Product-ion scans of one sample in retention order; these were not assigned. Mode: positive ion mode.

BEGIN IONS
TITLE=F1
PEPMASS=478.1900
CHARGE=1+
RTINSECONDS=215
461.1401 100
460.1251 23
371.1012 23
445.0002 6
369.1214 5
END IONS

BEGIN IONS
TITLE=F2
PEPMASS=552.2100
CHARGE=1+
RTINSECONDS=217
535.1923 100
371.0692 26
534.5317 25
221.0355 20
445.1155 19
223.0170 14
297.0393 9
369.0852 8
370.1053 7
444.4286 7
295.0246 6
222.1362 5
519.2343 5
END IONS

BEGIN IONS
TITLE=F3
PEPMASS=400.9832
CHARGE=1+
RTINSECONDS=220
383.2685 100
385.9694 58
300.1028 49
301.1302 40
299.1871 35
392.8565 29
365.2409 23
382.3505 19
283.2881 17
391.9745 17
311.3098 15
384.1583 15
201.1704 12
341.3865 11
322.9456 10
255.1516 10
355.2484 10
327.0195 9
329.1261 7
366.4095 7
128.8542 7
213.0689 6
324.9745 6
359.2599 6
340.0978 6
361.6519 6
289.2240 6
227.1532 5
330.2117 5
287.0043 5
358.2445 5
199.1599 4
389.9288 4
343.1229 4
371.2744 4
175.2048 4
END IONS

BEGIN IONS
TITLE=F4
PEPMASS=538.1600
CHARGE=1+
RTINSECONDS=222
301.0577 100
299.0606 90
149.0443 84
283.0471 64
281.0499 59
346.9728 47
300.0609 43
167.0547 31
521.9147 26
282.0508 26
460.9496 25
151.0410 25
417.0331 18
344.9753 18
522.9146 17
361.0254 15
345.9753 13
221.0831 13
169.0511 8
150.0428 8
223.0690 8
360.0265 8
359.0266 8
343.0146 7
239.0942 7
225.0442 7
91.0571 7
227.0387 6
328.9616 5
478.9619 5
168.0540 5
END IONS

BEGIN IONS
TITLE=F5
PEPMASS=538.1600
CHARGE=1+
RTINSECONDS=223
521.1134 100
505.1028 38
282.9729 10
520.1437 8
280.9746 7
282.0046 4
END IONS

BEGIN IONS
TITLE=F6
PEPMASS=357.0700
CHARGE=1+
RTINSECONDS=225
287.0053 100
357.0653 92
285.0085 27
286.0088 18
91.0570 12
270.9741 9
108.0445 5
128.9527 5
END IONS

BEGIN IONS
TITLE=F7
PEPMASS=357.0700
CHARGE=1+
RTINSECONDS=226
339.1111 100
268.9707 85
245.1904 67
340.0773 24
267.0244 22
115.0366 21
341.0559 16
133.0420 11
327.0681 11
268.0473 10
227.1406 10
348.1087 9
347.1568 9
321.1680 8
285.1295 8
254.2023 8
313.0214 8
329.2211 7
283.2024 7
220.9680 7
286.9832 7
314.9885 7
297.1475 6
113.0702 6
265.1589 6
257.0858 5
213.1018 5
311.1966 5
348.7875 5
298.8969 5
243.0118 5
207.0516 4
323.0363 4
269.8754 4
END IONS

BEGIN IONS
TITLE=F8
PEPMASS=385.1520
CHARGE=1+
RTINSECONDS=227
367.0468 100
369.1171 24
368.0974 22
227.1563 16
295.0638 16
349.2157 15
325.2934 15
299.9870 13
255.1011 12
271.0985 12
241.2167 11
249.9363 10
357.3158 9
279.3308 9
350.0702 7
375.9249 7
311.3087 6
343.0127 6
266.9612 6
268.1503 6
253.0799 6
353.0619 6
378.2272 5
326.8771 5
376.6691 5
301.0711 5
285.1326 5
297.0646 4
133.0379 4
341.1727 4
275.1987 4
END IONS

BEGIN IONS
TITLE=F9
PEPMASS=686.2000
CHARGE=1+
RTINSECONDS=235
431.0593 100
429.1082 40
430.0605 30
669.2860 13
357.0220 12
355.1080 11
668.3139 9
340.9885 7
343.0178 7
356.0739 6
END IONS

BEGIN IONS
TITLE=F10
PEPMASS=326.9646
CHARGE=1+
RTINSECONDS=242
133.0112 100
250.9469 84
177.0709 59
309.1522 43
221.0745 34
89.0665 32
239.1000 31
283.1464 20
265.2213 8
318.2905 6
174.9700 6
308.1509 5
END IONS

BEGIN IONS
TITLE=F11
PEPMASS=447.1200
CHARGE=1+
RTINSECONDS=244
361.0244 100
343.0143 40
149.0441 29
359.0266 20
167.0545 15
326.9823 14
360.0288 14
387.1336 14
151.0399 10
174.9381 8
91.0572 8
225.0425 6
344.9968 6
156.9487 6
341.0162 6
405.9509 6
342.0172 6
169.0500 5
227.0364 5
189.8373 5
158.9607 4
156.1536 4
END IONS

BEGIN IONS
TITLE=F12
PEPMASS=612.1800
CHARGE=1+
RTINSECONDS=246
357.0658 100
355.0681 62
356.0689 37
221.0834 35
285.0083 33
287.0055 27
149.0444 23
299.0595 18
239.0936 16
301.0569 15
281.0489 15
286.0103 14
223.0797 12
417.0339 12
402.9792 11
300.0620 10
241.0907 10
91.0571 9
420.9905 8
222.0833 8
167.0550 7
283.0475 7
240.0938 5
400.9799 5
282.0504 4
346.9705 4
END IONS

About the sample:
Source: Homo sapiens
Instrument: LTQ Orbitrap Velos
Preparation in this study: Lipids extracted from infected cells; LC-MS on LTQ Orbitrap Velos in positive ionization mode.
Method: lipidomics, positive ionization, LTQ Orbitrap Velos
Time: 0 h post-infection
Strain: 2B4
Treatment: icSARS-CoV infection
Dose: MOI 5
Material: cells
Title: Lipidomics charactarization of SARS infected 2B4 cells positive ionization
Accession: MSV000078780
